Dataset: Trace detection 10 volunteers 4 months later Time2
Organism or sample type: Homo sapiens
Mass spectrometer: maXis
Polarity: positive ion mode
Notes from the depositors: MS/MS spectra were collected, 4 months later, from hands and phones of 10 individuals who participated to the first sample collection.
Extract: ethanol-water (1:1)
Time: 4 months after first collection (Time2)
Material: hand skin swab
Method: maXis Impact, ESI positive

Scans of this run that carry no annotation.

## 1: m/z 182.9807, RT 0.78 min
# Big peaks
97.9664, 141.9584, 159.9666
# Mid-size peaks
97.9987, 113.9606, 133.0361, 140.9971, 142.9712, 143.9620, 165.0661

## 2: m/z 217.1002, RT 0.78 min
# Big peaks
217.1041
# Mid-size peaks
129.9823, 131.9822, 132.0979, 173.1269, 193.0026
# Small peaks
97.0631, 117.0148, 130.9667, 189.0382

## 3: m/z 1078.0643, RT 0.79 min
# Big peaks
157.0834
# Mid-size peaks
158.0884, 657.6392, 692.3788, 1014.8729
# Small peaks
250.0933, 696.5274, 714.8677, 809.0287, 914.1573

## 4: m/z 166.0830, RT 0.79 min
# Big peaks
120.0799, 166.0858
# Small peaks
84.9594, 103.0536, 121.0837, 143.9924, 148.9798, 149.0560, 151.9876, 162.0070

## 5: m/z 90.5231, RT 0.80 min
# Big peaks
79.0165, 88.0233
# Mid-size peaks
87.0047, 88.0017

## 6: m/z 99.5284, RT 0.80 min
# Big peaks
79.0137, 88.0211, 97.0296

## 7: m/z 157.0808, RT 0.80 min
# Big peaks
157.0831
# Small peaks
93.0676, 97.9887, 100.9282, 109.0305, 112.0879, 114.9762, 134.0364, 146.0237, 153.0519

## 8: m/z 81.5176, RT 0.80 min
# Big peaks
79.0166, 81.5171
# Mid-size peaks
79.5151

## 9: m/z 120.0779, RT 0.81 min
# Big peaks
120.0797
# Mid-size peaks
96.9963, 101.9485, 103.0537, 106.0339, 109.0596, 111.0242, 114.9783, 115.0146
# Small peaks
97.0257

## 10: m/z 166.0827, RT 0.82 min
# Big peaks
120.0793, 166.0841
# Small peaks
84.9577, 94.0706, 121.0795, 125.9857, 143.9978, 148.1137, 149.0612, 149.1108

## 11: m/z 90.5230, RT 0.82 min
# Big peaks
79.0174, 88.0218
# Mid-size peaks
87.0044, 88.0042

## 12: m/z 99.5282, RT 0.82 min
# Big peaks
79.0158, 88.0207
# Mid-size peaks
80.9877, 88.9965
